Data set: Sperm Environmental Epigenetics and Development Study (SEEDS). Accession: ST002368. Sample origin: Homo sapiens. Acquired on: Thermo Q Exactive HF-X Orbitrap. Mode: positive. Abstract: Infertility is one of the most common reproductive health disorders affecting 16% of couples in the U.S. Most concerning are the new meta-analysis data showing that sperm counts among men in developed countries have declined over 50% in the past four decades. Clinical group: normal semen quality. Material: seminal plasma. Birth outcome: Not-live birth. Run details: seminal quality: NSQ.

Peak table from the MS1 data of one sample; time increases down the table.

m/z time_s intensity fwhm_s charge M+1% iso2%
144.998 128 2.9e6 45 - - -
373.195 128 2.5e6 9 - - -
127.039 128 2.3e6 60 - - -
337.493 128 2.0e6 8 3 63 -
177.956 128 1.9e6 37 - - -
130.965 128 1.8e6 96 - - -
190.964 128 1.3e6 67 - - -
115.039 128 1.2e6 14 - - -
130.982 128 1.1e6 18 - - -
227.938 128 1.1e6 38 - - -
125.961 128 1.1e6 35 - - -
553.921 128 1.0e6 8 3 84 -
332.956 128 9.5e5 8 - - -
138.991 128 7.9e5 33 - - -
161.045 128 7.7e5 40 - - -
102.970 130 1.7e7 41 - - -
193.068 130 1.6e7 6 - - -
150.969 130 1.2e7 13 - - -
149.961 130 8.0e6 35 1 3 -
118.943 130 7.5e6 35 1 2 -
294.155 130 7.1e6 11 1 10 -
240.121 130 4.3e6 6 - - -
90.948 130 4.2e6 44 - - -
167.972 130 3.1e6 42 - - -
159.065 130 3.1e6 8 - - -
148.976 130 2.8e6 79 - - -
172.992 130 2.2e6 41 - - -
144.102 130 2.0e6 9 - - -
164.948 130 1.9e6 34 - - -
108.958 130 1.7e6 40 - - -
174.991 130 1.3e6 79 - - -
135.945 130 1.3e6 27 - - -
138.055 130 1.0e6 16 - - -
153.956 130 9.3e5 27 - - -
258.133 130 9.3e5 11 - - -
124.039 130 8.4e5 98 - - -
73.065 131 1.2e7 66 1 4 -
157.047 131 1.7e6 7 - - -
219.136 131 1.7e6 8 - - -
89.060 131 1.2e6 37 - - -
185.042 131 1.0e6 25 - - -
146.938 131 8.2e5 37 - - -
129.066 133 2.4e6 6 - - -
161.973 133 9.0e5 69 - - -
360.200 133 8.4e5 7 - - -
661.316 134 1.7e7 6 1 30 6
394.702 134 8.8e6 7 2 38 -
350.135 134 8.4e6 7 2 28 -
233.759 134 7.2e6 7 3 30 -
394.953 134 6.0e6 7 - - -
342.152 134 5.9e6 6 2 28 -
358.121 134 4.7e6 7 2 26 -
357.617 134 3.9e6 7 1 31 -
82.789 134 3.7e6 7 - - -
322.156 134 2.5e6 7 2 30 -
390.198 134 2.4e6 6 - - -
82.790 134 2.2e6 7 - - -
525.935 134 2.0e6 7 3 98 -
239.083 134 1.8e6 7 3 49 -
322.648 134 1.6e6 6 - - -
346.172 134 1.5e6 6 - - -
330.159 134 1.3e6 6 - - -
343.140 134 1.2e6 7 - - -
362.125 134 1.2e6 6 - - -
82.914 134 1.1e6 6 - - -
395.454 134 9.6e5 7 - - -
262.140 134 8.8e5 6 - - -
273.648 134 8.4e5 7 - - -
489.267 134 7.5e5 6 - - -
102.115 136 1.1e6 89 - - -
189.007 137 6.2e6 6 - - -
204.979 137 5.8e6 6 - - -
127.037 137 3.4e6 6 - - -
207.018 137 2.8e6 6 - - -
149.019 137 1.5e6 6 - - -
101.096 139 2.5e6 126 - - -
176.985 139 1.5e6 83 - - -
387.151 139 1.1e6 6 - - -
545.731 140 1.1e7 5 2 47 -
276.144 140 9.7e6 6 1 12 -
206.118 140 1.9e6 6 - - -
111.023 140 1.5e6 85 - - -
409.190 140 1.2e6 6 - - -
376.805 140 9.6e5 6 - - -
405.691 140 9.4e5 5 - - -
118.123 142 1.8e7 51 - - -
395.190 142 1.4e7 6 - - -
256.757 142 6.2e6 7 3 36 -
140.068 142 2.9e6 12 - - -
392.619 142 1.2e6 6 - - -
115.039 142 1.1e6 15 - - -
392.115 142 8.0e5 6 - - -
139.018 142 8.0e5 82 - - -
223.064 143 1.9e7 9 - - -
150.969 143 1.4e7 6 - - -
132.958 143 1.3e7 6 - - -
163.977 143 1.2e7 24 - - -
91.039 143 4.1e6 50 - - -
376.650 143 4.1e6 7 2 26 -
730.312 143 2.3e6 9 1 28 -
384.633 143 2.1e6 7 2 27 -
403.530 143 1.7e6 5 - - -
262.082 143 1.3e6 7 - - -
357.146 143 1.1e6 6 - - -
91.413 143 9.5e5 7 - - -
197.128 143 7.7e5 6 - - -
230.113 145 6.8e6 6 - - -
261.429 145 2.4e6 10 3 39 -
235.061 145 1.6e6 21 - - -
399.627 145 8.9e5 7 - - -
386.677 146 1.6e7 6 - - -
515.907 146 1.5e7 4 3 87 -
790.358 146 1.5e7 6 - - -
406.673 146 1.3e7 6 2 38 -
276.773 146 1.3e7 6 3 33 -
418.193 146 7.9e6 6 - - -
414.656 146 6.5e6 6 2 34 -
294.155 146 5.9e6 23 - - -
387.933 146 5.3e6 4 - - -
195.113 146 4.1e6 4 - - -
282.097 146 3.8e6 6 - - -
422.642 146 3.5e6 4 - - -
744.328 146 3.1e6 6 1 40 -
383.658 146 3.0e6 7 2 27 -
99.044 146 2.5e6 7 - - -
234.134 146 1.3e6 9 - - -
391.640 146 1.3e6 6 - - -
258.133 146 8.9e5 6 - - -
366.680 148 1.4e7 4 2 31 -
381.157 148 9.2e6 6 - - -
392.148 148 2.9e6 6 - - -
98.919 148 2.7e6 6 - - -
349.641 148 1.9e6 7 - - -
400.130 148 1.8e6 6 - - -
150.969 150 1.6e7 13 1 2 -
132.958 150 1.5e7 14 - - -
84.960 150 1.1e7 55 - - -
120.981 150 1.0e7 52 - - -
134.118 150 9.6e6 29 1 8 -
364.156 150 5.6e6 4 - - -
163.977 152 1.3e7 14 - - -
187.008 152 1.4e6 144 - - -
160.076 152 8.4e5 16 - - -
260.149 153 5.9e6 6 - - -
264.144 153 3.3e6 9 1 12 -
252.108 155 3.4e6 6 - - -
338.169 155 2.5e6 6 - - -
381.697 155 2.4e6 4 - - -
257.482 155 1.7e6 4 - - -
503.210 155 9.4e5 9 - - -
175.048 156 1.2e7 6 - - -
153.066 156 8.3e6 6 - - -
269.113 156 4.3e6 6 - - -
154.050 156 2.8e6 6 - - -
187.108 156 2.5e6 7 - - -
116.986 158 1.2e7 23 - - -
444.458 158 7.6e6 4 2 44 -
444.709 158 6.2e6 4 - - -
661.316 158 5.1e6 4 1 24 -
173.079 158 4.0e6 10 - - -
350.134 158 1.5e6 4 - - -
592.275 158 1.3e6 6 3 97 -
304.146 158 1.2e6 7 - - -
308.638 159 8.9e6 6 2 21 -
309.097 159 1.1e6 6 - - -
198.113 159 9.5e5 6 - - -
295.158 159 8.2e5 21 - - -
350.815 161 1.1e7 6 - - -
154.069 161 6.0e6 6 - - -
206.118 161 1.2e6 6 - - -
295.780 162 1.4e7 4 - - -
435.184 162 1.2e7 4 - - -
129.055 162 1.3e6 7 - - -
479.227 162 1.2e6 4 - - -
365.659 163 4.6e6 6 2 31 -
296.153 165 1.1e7 4 - - -
184.061 165 3.1e6 4 - - -
106.050 165 1.6e6 17 - - -
249.054 165 1.6e6 6 - - -
152.969 165 1.5e6 140 - - -
325.407 166 7.6e6 4 - - -
790.359 166 6.3e6 6 - - -
406.674 166 5.9e6 7 2 31 -
414.656 166 5.2e6 6 2 30 -
386.677 166 5.1e6 9 2 34 -
264.144 166 3.9e6 9 - - -
276.773 166 3.6e6 7 - - -
246.134 166 2.2e6 9 - - -
282.097 166 2.1e6 4 - - -
422.642 166 1.9e6 4 - - -
98.919 166 1.9e6 6 - - -
232.593 168 1.9e6 4 - - -
407.210 169 2.4e7 4 - - -
150.969 169 1.6e7 13 - - -
73.065 169 9.4e6 27 - - -
542.277 169 7.0e6 4 3 82 -
359.918 169 6.0e6 4 - - -
479.556 169 4.4e6 4 3 80 -
360.169 169 4.2e6 4 - - -
147.077 169 1.8e6 6 - - -
132.102 170 2.2e7 33 - - -
163.977 170 1.6e7 17 - - -
132.958 170 1.6e7 14 - - -
116.986 170 1.5e7 14 - - -
134.118 170 8.6e6 21 - - -
115.039 170 2.3e6 10 - - -
284.147 170 2.0e6 4 - - -
191.972 170 1.6e6 82 - - -
238.147 172 1.8e7 6 - - -
134.997 172 1.1e7 30 - - -
310.140 172 6.5e6 4 - - -
260.149 172 4.2e6 6 - - -
144.066 172 4.1e6 6 - - -
357.146 172 2.2e6 4 - - -
458.722 172 1.2e6 10 - - -
166.048 172 8.2e5 10 - - -
295.780 173 9.5e6 7 - - -
413.691 173 6.3e6 4 - - -
102.128 173 1.1e6 51 - - -
257.113 175 6.5e6 6 - - -
279.095 178 6.9e6 7 1 11 -
258.116 178 3.1e6 6 - - -
128.046 178 2.6e6 6 - - -
549.937 178 1.3e6 10 - - -
104.107 179 2.5e7 90 - - -
134.997 179 1.2e7 6 - - -
378.175 179 9.3e6 6 2 33 -
178.964 179 1.5e6 77 - - -
104.963 181 4.9e6 69 - - -
181.987 181 3.3e6 190 - - -
90.977 181 1.0e6 38 - - -
104.107 182 2.3e7 10 - - -
118.123 182 1.7e7 23 - - -
132.958 182 1.6e7 16 1 2 -
433.869 182 2.7e6 9 - - -
325.904 182 2.1e6 9 - - -
83.022 182 2.0e6 38 - - -
122.974 182 1.9e6 67 - - -
119.019 182 9.0e5 45 - - -
335.144 183 1.7e7 4 - - -
343.127 183 1.4e7 4 - - -
187.108 183 1.1e7 4 - - -
309.098 183 9.9e6 7 - - -
321.154 183 1.9e6 4 - - -
142.086 183 1.5e6 4 - - -
148.061 183 1.0e6 6 - - -
101.060 183 9.2e5 10 - - -
308.134 185 1.2e6 10 - - -
343.149 186 3.2e6 4 - - -
276.144 186 2.0e6 6 - - -
161.019 186 1.2e6 6 - - -
84.960 188 9.7e6 19 - - -
472.483 188 1.9e6 6 2 42 -
472.733 188 1.9e6 10 - - -
173.079 191 1.6e7 5 - - -
250.076 191 3.2e6 6 1 28 -
149.027 191 3.0e6 5 - - -
111.011 191 1.5e6 5 - - -
129.055 191 1.3e6 8 - - -
263.092 191 1.1e6 5 - - -
174.149 191 9.1e5 7 - - -
217.050 194 1.3e7 6 - - -
177.058 194 3.3e6 6 - - -
159.047 194 2.0e6 9 - - -
211.144 194 2.0e6 6 - - -
135.011 194 9.0e5 6 - - -
583.284 195 1.0e7 4 3 91 -
438.466 195 6.4e6 4 - - -
511.907 195 5.2e6 4 3 83 -
140.068 195 4.5e6 26 - - -
187.144 195 1.5e6 4 - - -
447.201 195 8.6e5 6 - - -
130.963 197 1.0e6 63 - - -
164.985 198 2.1e7 39 1 3 -
134.997 198 1.2e7 20 - - -
149.012 198 8.7e6 27 - - -
196.003 198 4.4e6 34 - - -
136.990 198 2.7e6 38 - - -
139.073 198 1.9e6 25 - - -
161.981 198 1.1e6 63 - - -
151.005 198 7.7e5 22 - - -
172.033 198 7.5e5 41 - - -
103.054 200 9.0e6 7 - - -
262.165 200 5.1e6 5 - - -
310.176 200 1.3e6 12 - - -
95.049 200 1.2e6 7 - - -
331.165 202 2.0e7 6 - - -
210.050 202 1.5e7 4 1 12 -
93.070 202 1.3e7 6 - - -
135.080 202 1.2e7 4 - - -
94.041 202 1.2e7 6 - - -
109.065 202 1.1e7 4 - - -
119.073 202 1.0e7 4 - - -
79.054 202 1.0e7 4 - - -
121.065 202 9.8e6 4 - - -
105.070 202 8.3e6 4 - - -
102.046 202 7.1e6 3 - - -
148.076 202 4.2e6 3 - - -
250.039 202 3.6e6 6 - - -
275.110 202 2.6e6 7 - - -
269.111 202 2.0e6 3 - - -
166.625 203 3.4e6 4 - - -
165.550 203 3.1e6 4 - - -
300.408 203 1.8e6 7 - - -
342.158 204 2.5e6 3 - - -
244.079 205 1.0e6 21 - - -
132.958 207 1.6e7 8 1 2 -
134.997 207 1.3e7 8 1 2 -
149.012 207 1.0e7 7 - - -
84.960 207 9.3e6 7 - - -
159.013 207 5.4e6 60 - - -
140.068 207 4.7e6 13 - - -
191.972 207 1.5e6 229 - - -
122.097 207 1.2e6 76 - - -
130.965 207 1.1e6 73 - - -
204.123 207 8.4e5 6 - - -
153.128 208 3.6e6 347 - - -
161.012 208 2.2e6 26 - - -
149.003 208 1.6e6 60 - - -
187.108 208 1.0e6 5 - - -
113.107 208 1.0e6 8 - - -
173.079 208 9.1e5 12 - - -
164.980 208 7.4e5 184 - - -
408.690 210 6.9e6 5 2 32 -
83.022 210 1.8e6 10 - - -
178.964 210 1.3e6 40 - - -
185.042 210 1.1e6 8 - - -
174.992 210 9.0e5 54 - - -
176.985 211 1.4e6 58 - - -
102.128 211 8.6e5 19 - - -
115.039 213 1.3e6 10 - - -
863.434 216 2.4e7 4 - - -
863.936 216 1.1e7 4 - - -
582.951 216 7.4e6 4 3 78 -
187.144 216 7.3e6 4 - - -
441.456 216 6.6e6 4 2 45 -
441.707 216 6.5e6 4 - - -
445.449 216 4.5e6 4 2 53 -
499.243 216 4.2e6 4 - - -
445.700 216 4.0e6 4 - - -
588.273 216 2.6e6 4 3 78 -
442.949 216 2.4e6 4 - - -
593.597 216 2.3e6 6 - - -
215.139 216 2.3e6 7 - - -
443.199 216 2.1e6 4 - - -
445.197 216 2.0e6 6 - - -
472.734 216 1.4e6 4 - - -
472.483 216 1.4e6 6 - - -
755.867 216 8.5e5 6 - - -
85.028 217 6.6e6 4 - - -
377.180 217 2.9e6 6 - - -
152.057 217 1.9e6 6 - - -
593.261 217 9.4e5 6 - - -
254.136 219 1.1e7 4 - - -
144.102 219 4.6e6 6 - - -
181.064 219 4.2e6 4 - - -
502.571 219 2.9e6 6 3 76 -
377.431 219 2.5e6 6 - - -
195.063 219 2.0e6 4 - - -
119.019 219 1.1e6 74 - - -
170.045 220 1.3e7 4 - - -
446.202 220 1.3e6 7 - - -
569.584 221 1.7e7 6 - - -
100.076 221 1.4e7 6 - - -
427.440 221 9.5e6 6 - - -
427.690 221 8.1e6 6 - - -
102.970 221 7.9e6 14 - - -
120.981 221 4.6e6 21 - - -
134.997 223 1.3e7 26 - - -
127.050 223 2.0e6 6 - - -
461.228 225 1.2e7 4 3 74 -
254.136 225 9.3e6 4 - - -
169.097 225 4.3e6 6 - - -
647.965 225 8.0e5 4 - - -
492.984 226 1.7e7 6 - - -
655.975 226 1.7e7 7 3 116 -
393.987 226 1.6e7 6 - - -
394.188 226 1.6e7 6 - - -
173.081 226 1.5e7 4 - - -
394.388 226 9.0e6 4 - - -
584.932 226 8.2e6 4 - - -
233.152 226 6.1e6 10 - - -
144.102 226 4.9e6 4 - - -
187.144 226 3.3e6 6 - - -
439.201 226 1.5e6 5 - - -
136.076 227 1.4e7 5 - - -
182.081 227 1.0e7 5 - - -
123.044 227 8.7e6 5 - - -
165.055 227 6.5e6 5 - - -
333.106 227 3.9e6 6 - - -
91.054 227 3.8e6 5 - - -
328.139 227 2.9e6 10 1 18 -
95.049 227 2.3e6 5 - - -
310.128 227 2.0e6 7 - - -
250.076 228 1.3e7 6 1 25 -
263.092 228 9.7e6 6 1 8 -
111.011 228 8.8e6 4 - - -
149.027 228 8.7e6 6 - - -
159.047 228 7.7e6 6 - - -
281.014 228 6.5e6 6 - - -
